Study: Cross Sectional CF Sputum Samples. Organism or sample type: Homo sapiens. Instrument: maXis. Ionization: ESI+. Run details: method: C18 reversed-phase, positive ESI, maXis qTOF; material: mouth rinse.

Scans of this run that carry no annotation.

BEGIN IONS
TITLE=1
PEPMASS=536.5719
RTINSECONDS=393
536.569 100
282.264 34
284.281 25
281.278 21
283.266 12
133.059 9
107.048 8
270.295 8
105.038 8
149.001 8
310.305 8
349.276 7
177.092 7
299.293 7
327.186 7
363.158 7
282.320 7
89.025 6
END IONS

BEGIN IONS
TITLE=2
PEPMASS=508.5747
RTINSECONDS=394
508.574 100
223.050 14
256.283 11
270.297 11
95.048 10
226.196 10
223.028 9
272.194 9
321.024 9
211.059 9
258.266 9
134.972 9
197.107 8
243.272 8
138.025 8
242.275 8
256.242 8
397.047 8
END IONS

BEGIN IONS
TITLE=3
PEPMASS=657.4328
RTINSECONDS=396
267.106 100
323.174 76
433.143 63
387.183 48
268.109 40
527.296 33
331.117 30
471.233 29
639.317 25
415.168 22
434.180 20
416.171 19
324.177 18
163.089 18
377.082 17
583.259 16
640.317 15
388.187 14
END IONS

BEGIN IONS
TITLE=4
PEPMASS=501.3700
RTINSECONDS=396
501.370 100
425.322 3
134.057 3
129.026 2
135.062 2
470.701 2
133.057 2
499.237 2
254.272 2
305.144 2
435.102 2
332.296 2
195.094 2
383.031 2
486.382 2
162.076 2
337.407 2
362.302 2
END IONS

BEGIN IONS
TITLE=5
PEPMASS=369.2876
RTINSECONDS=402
369.288 100
135.090 26
324.312 25
325.313 23
163.095 16
353.247 15
105.035 13
352.396 13
298.269 13
147.098 12
91.018 12
361.682 12
353.046 12
242.105 11
262.130 11
272.138 11
367.396 11
284.153 10
END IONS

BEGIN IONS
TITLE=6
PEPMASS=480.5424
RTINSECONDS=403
480.545 100
256.247 9
243.282 6
208.112 6
270.298 5
212.144 5
152.114 5
194.076 5
285.287 5
242.261 5
228.257 5
243.217 5
193.089 5
269.070 5
352.348 5
148.999 4
337.099 4
121.073 4
END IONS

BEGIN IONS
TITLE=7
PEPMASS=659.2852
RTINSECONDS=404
659.283 100
639.312 11
130.067 11
638.298 11
582.236 10
119.058 10
129.976 9
341.290 9
165.006 8
379.104 8
388.216 8
412.106 8
421.236 8
127.059 7
583.252 7
260.100 7
179.112 7
395.089 7
END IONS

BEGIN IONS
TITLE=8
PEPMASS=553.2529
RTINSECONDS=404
553.256 100
550.629 37
551.621 24
419.172 21
534.572 12
134.061 7
330.978 7
361.240 7
103.001 7
240.018 7
437.249 7
95.059 7
481.188 7
530.489 6
120.062 6
355.056 6
537.557 6
550.434 6
END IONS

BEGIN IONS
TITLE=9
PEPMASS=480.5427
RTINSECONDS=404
480.543 100
256.243 24
236.109 7
478.519 7
335.209 6
254.122 5
123.088 5
88.040 5
124.083 5
107.015 5
163.093 5
348.307 5
413.002 4
450.906 4
474.296 4
84.051 4
337.088 4
369.401 4
END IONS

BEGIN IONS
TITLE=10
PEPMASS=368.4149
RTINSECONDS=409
368.415 100
149.103 10
200.015 10
338.376 9
173.109 9
305.272 8
133.075 8
114.094 8
107.055 8
231.108 7
135.083 7
259.222 7
236.125 7
151.152 6
350.332 6
145.074 6
302.130 6
240.249 6
END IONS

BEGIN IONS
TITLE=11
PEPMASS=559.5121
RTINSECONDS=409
559.514 100
557.374 18
231.062 16
131.054 14
192.057 13
107.018 12
159.053 12
133.034 12
187.001 12
281.285 11
301.047 11
119.053 11
345.160 11
255.103 11
226.029 11
273.241 10
117.040 10
121.051 10
END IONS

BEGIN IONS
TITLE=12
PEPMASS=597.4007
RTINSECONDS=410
219.153 100
292.143 32
246.137 19
274.127 11
145.039 11
293.144 10
220.157 9
126.900 8
363.163 7
366.214 7
310.150 7
173.039 7
195.049 7
201.116 7
438.326 7
464.421 6
256.117 6
167.050 6
END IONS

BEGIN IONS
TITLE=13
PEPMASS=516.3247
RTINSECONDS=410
516.327 100
404.196 51
266.126 44
456.304 43
220.115 38
203.104 30
248.109 28
344.173 23
202.100 20
250.116 19
175.090 16
261.093 16
267.126 15
275.160 15
189.030 14
249.969 14
107.014 14
152.146 14
END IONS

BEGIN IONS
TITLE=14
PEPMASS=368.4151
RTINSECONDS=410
368.415 100
206.112 14
81.032 14
217.077 13
184.816 12
109.064 12
108.999 12
86.021 11
213.995 11
266.140 11
103.054 11
172.151 10
179.085 10
105.033 10
157.053 10
187.126 10
252.251 10
138.025 9
END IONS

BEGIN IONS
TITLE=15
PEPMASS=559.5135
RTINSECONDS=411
559.512 100
175.006 8
441.295 8
124.056 8
357.054 7
556.491 7
207.081 7
225.038 7
449.299 7
179.149 6
95.009 6
125.024 6
161.075 6
419.268 6
125.039 6
557.274 6
406.816 5
254.262 5
END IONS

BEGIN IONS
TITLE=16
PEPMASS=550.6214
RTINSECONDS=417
550.622 100
322.168 13
534.555 13
548.568 13
527.407 13
249.275 12
547.462 12
151.074 12
254.148 12
491.326 12
77.056 12
523.574 11
322.037 11
276.101 11
352.310 11
165.102 11
166.059 11
263.113 11
END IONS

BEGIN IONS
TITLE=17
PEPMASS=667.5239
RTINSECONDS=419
597.218 100
653.279 90
598.219 38
541.155 35
654.284 22
329.086 22
542.152 20
667.528 17
98.988 15
409.051 11
599.237 11
203.103 11
255.006 10
552.334 10
663.483 9
329.147 9
455.043 9
311.281 8
END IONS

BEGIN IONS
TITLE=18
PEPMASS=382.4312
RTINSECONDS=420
382.432 100
324.322 13
297.140 11
212.129 11
298.289 9
193.180 8
83.057 8
170.129 8
86.019 8
185.116 8
128.113 7
163.118 7
283.138 7
296.130 7
201.073 7
286.911 7
227.124 7
187.205 6
END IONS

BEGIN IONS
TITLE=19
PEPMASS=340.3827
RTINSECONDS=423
340.382 100
213.063 11
250.756 10
226.071 9
293.270 9
286.289 9
135.039 9
279.082 9
296.136 9
284.278 9
185.106 8
235.195 8
285.092 8
298.296 8
214.077 8
210.049 8
150.076 8
151.123 7
END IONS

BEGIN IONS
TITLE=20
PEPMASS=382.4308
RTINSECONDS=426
382.430 100
130.142 13
130.127 10
97.034 10
137.041 9
336.349 8
186.204 8
187.200 8
99.058 7
70.020 7
109.068 7
187.233 7
158.067 7
313.317 6
266.244 6
379.132 6
156.969 6
133.046 6
END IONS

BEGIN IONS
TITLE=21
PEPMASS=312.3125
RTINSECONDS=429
312.309 100
256.248 18
205.111 13
88.037 13
154.095 13
213.100 13
307.134 13
78.954 12
170.047 12
190.012 11
200.181 11
149.045 11
267.101 10
257.248 10
197.046 9
184.954 9
226.107 9
310.288 9
END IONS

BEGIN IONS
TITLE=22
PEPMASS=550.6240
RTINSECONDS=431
550.624 100
167.045 13
376.174 12
508.532 12
165.029 12
256.250 11
270.300 10
179.083 9
548.571 9
182.086 9
548.609 9
257.851 9
433.955 8
124.005 8
153.057 8
489.329 8
110.036 8
267.254 8
END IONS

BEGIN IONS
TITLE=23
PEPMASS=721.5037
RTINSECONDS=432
184.052 100
685.428 30
607.378 24
717.795 14
185.056 13
331.232 12
364.165 12
663.454 12
420.235 12
98.035 12
176.115 11
375.240 11
253.103 11
551.326 11
233.156 11
347.150 10
719.543 10
131.008 10
END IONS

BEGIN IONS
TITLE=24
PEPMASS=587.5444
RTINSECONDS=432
587.543 100
253.052 14
549.182 13
585.402 11
283.251 11
257.184 10
450.332 9
163.047 9
498.349 8
529.413 8
81.030 8
362.878 8
199.111 8
284.100 8
521.253 8
584.381 7
191.045 7
109.041 7
END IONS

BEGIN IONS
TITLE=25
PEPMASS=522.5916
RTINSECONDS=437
522.590 100
270.300 5
520.576 5
436.473 3
271.306 2
381.317 2
268.295 2
270.268 2
239.242 2
271.263 2
394.808 2
277.162 2
401.345 2
497.156 2
448.868 2
270.020 2
472.695 2
446.954 1
END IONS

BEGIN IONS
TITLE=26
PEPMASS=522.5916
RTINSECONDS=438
522.592 100
520.574 6
271.306 6
270.292 6
480.496 3
506.517 3
96.049 2
280.289 2
293.158 2
133.059 2
503.390 2
85.062 2
123.013 2
510.668 2
344.385 2
480.527 2
520.676 2
268.295 2
END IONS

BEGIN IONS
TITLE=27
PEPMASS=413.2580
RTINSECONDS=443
413.256 100
301.127 99
188.994 17
319.129 15
208.008 12
355.361 12
235.997 12
108.021 11
189.039 11
156.988 11
343.157 11
411.327 11
65.890 10
181.041 9
244.825 9
277.195 9
302.132 9
213.068 9
END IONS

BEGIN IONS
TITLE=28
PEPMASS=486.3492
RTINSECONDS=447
486.353 100
374.220 83
361.183 40
305.118 32
483.559 22
150.071 18
262.082 17
240.249 13
417.252 12
303.102 11
375.229 11
111.050 11
149.025 11
167.044 11
146.989 10
216.928 10
319.211 10
471.214 10
END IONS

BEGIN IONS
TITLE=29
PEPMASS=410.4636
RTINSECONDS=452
410.464 100
109.068 14
242.265 7
186.199 5
167.060 2
267.114 2
351.173 2
135.072 2
153.062 2
380.422 2
332.699 2
383.363 2
203.044 2
251.969 2
102.943 2
158.166 2
395.315 2
110.072 2
END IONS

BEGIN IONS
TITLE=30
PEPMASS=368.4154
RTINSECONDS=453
368.414 100
223.103 10
127.010 10
237.208 10
202.073 9
134.972 9
213.086 9
99.008 9
162.104 9
188.082 9
184.874 8
312.108 8
141.069 8
214.100 7
271.152 7
283.028 7
350.202 7
95.050 7
END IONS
